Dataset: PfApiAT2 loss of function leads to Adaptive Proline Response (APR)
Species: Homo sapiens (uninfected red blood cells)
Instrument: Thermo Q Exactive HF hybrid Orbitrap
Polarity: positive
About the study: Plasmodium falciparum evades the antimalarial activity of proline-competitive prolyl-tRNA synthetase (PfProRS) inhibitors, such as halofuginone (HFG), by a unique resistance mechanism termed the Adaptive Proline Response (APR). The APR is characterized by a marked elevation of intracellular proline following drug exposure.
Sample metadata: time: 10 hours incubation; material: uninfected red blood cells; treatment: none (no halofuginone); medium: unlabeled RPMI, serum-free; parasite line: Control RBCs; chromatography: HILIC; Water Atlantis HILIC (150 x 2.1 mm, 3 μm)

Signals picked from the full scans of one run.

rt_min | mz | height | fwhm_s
9.31 | 162.112 | 6.8e6 | 3
9.32 | 175.119 | 2.1e7 | 4
9.32 | 118.086 | 1.0e7 | 3
9.36 | 74.096 | 2.2e7 | 2
9.37 | 144.102 | 3.2e7 | 2
9.38 | 144.102 | 4.6e7 | 2
9.38 | 132.102 | 8.6e6 | 4
9.38 | 118.086 | 7.0e6 | 1
9.38 | 125.986 | 3.7e6 | 5
9.42 | 158.027 | 7.4e6 | 37
9.43 | 130.159 | 6.4e6 | 2
9.43 | 156.077 | 2.8e6 | 2
9.45 | 162.112 | 4.0e6 | 3
9.46 | 74.096 | 2.3e7 | 4
9.47 | 158.027 | 7.4e6 | 2
9.47 | 156.077 | 4.7e6 | 2
9.47 | 116.071 | 4.0e6 | 3
9.47 | 133.097 | 3.0e6 | 5
9.49 | 118.086 | 5.3e6 | 2
9.49 | 162.112 | 3.4e6 | 3
9.49 | 125.986 | 2.7e6 | 2
9.49 | 74.096 | 2.0e7 | 1
9.51 | 158.027 | 7.3e6 | 4
9.52 | 74.096 | 2.2e7 | 3
9.52 | 156.077 | 5.5e6 | 4
9.52 | 125.986 | 2.4e6 | 1
9.56 | 74.096 | 2.0e7 | 1
9.56 | 74.096 | 2.1e7 | 3
9.56 | 147.113 | 4.1e6 | 5
9.58 | 118.086 | 4.0e6 | 2
9.61 | 144.102 | 3.4e6 | 3
9.62 | 74.096 | 2.2e7 | 5
9.66 | 229.154 | 3.3e7 | 5
9.66 | 130.159 | 7.4e6 | 18
9.66 | 125.986 | 2.5e6 | 2
9.66 | 102.128 | 2.2e6 | 6
9.68 | 74.096 | 2.1e7 | 1
9.72 | 144.102 | 7.0e6 | 2
9.72 | 118.086 | 3.5e6 | 4
9.74 | 74.096 | 2.1e7 | 1
9.75 | 163.133 | 2.2e6 | 6
9.75 | 144.102 | 1.1e7 | 3
9.78 | 118.086 | 3.3e6 | 3
9.81 | 158.027 | 7.8e6 | 34
9.83 | 146.165 | 2.6e6 | 3
9.84 | 74.096 | 2.3e7 | 6
9.85 | 130.159 | 7.1e6 | 11
9.85 | 118.086 | 3.0e6 | 1
9.85 | 74.096 | 2.2e7 | 1
9.86 | 74.096 | 2.2e7 | 3
9.87 | 118.086 | 2.8e6 | 1
9.90 | 118.086 | 2.9e6 | 7
9.92 | 74.096 | 2.3e7 | 4
9.92 | 163.133 | 2.2e6 | 2
9.97 | 74.096 | 2.3e7 | 4
10.00 | 146.165 | 2.7e6 | 10
10.01 | 118.087 | 2.7e6 | 3
10.06 | 74.096 | 2.2e7 | 2
10.09 | 241.154 | 2.1e7 | 26
10.15 | 74.096 | 2.2e7 | 3
10.16 | 118.087 | 2.4e6 | 5
10.17 | 74.096 | 2.3e7 | 1
10.21 | 118.087 | 2.3e6 | 5
10.26 | 74.096 | 2.4e7 | 5
10.29 | 74.096 | 2.2e7 | 2
10.30 | 146.165 | 2.9e6 | 13
10.31 | 118.087 | 2.2e6 | 4
10.33 | 74.096 | 2.2e7 | 4
10.36 | 162.112 | 4.4e6 | 5
10.38 | 74.096 | 2.0e7 | 1
10.40 | 74.096 | 2.1e7 | 3
10.45 | 74.096 | 2.1e7 | 4
10.46 | 163.133 | 2.3e6 | 55
10.46 | 229.154 | 1.4e7 | 5
10.49 | 74.096 | 1.9e7 | 1
10.52 | 198.124 | 1.8e7 | 5
10.56 | 113.108 | 2.5e6 | 3
10.61 | 258.110 | 5.0e7 | 4
10.62 | 74.096 | 2.5e7 | 2
10.62 | 187.225 | 1.2e7 | 103
10.62 | 130.159 | 7.9e6 | 59
10.62 | 280.092 | 5.3e6 | 3
10.62 | 104.107 | 2.5e6 | 2
10.62 | 118.087 | 2.5e6 | 7
10.66 | 74.096 | 2.1e7 | 2
10.69 | 74.096 | 1.9e7 | 1
10.76 | 74.096 | 2.2e7 | 6
10.83 | 74.096 | 2.1e7 | 3
10.88 | 74.096 | 2.0e7 | 1
10.90 | 74.096 | 2.2e7 | 3
10.93 | 74.096 | 2.1e7 | 2
11.00 | 146.165 | 2.1e7 | 6
11.02 | 186.222 | 1.1e8 | 308
11.02 | 146.165 | 2.9e7 | 6
11.02 | 74.096 | 2.2e7 | 4
11.02 | 130.159 | 9.1e6 | 11
11.02 | 246.181 | 8.2e6 | 4
11.02 | 198.185 | 3.3e6 | 353
11.02 | 129.139 | 2.9e6 | 4
11.02 | 163.133 | 2.7e6 | 15
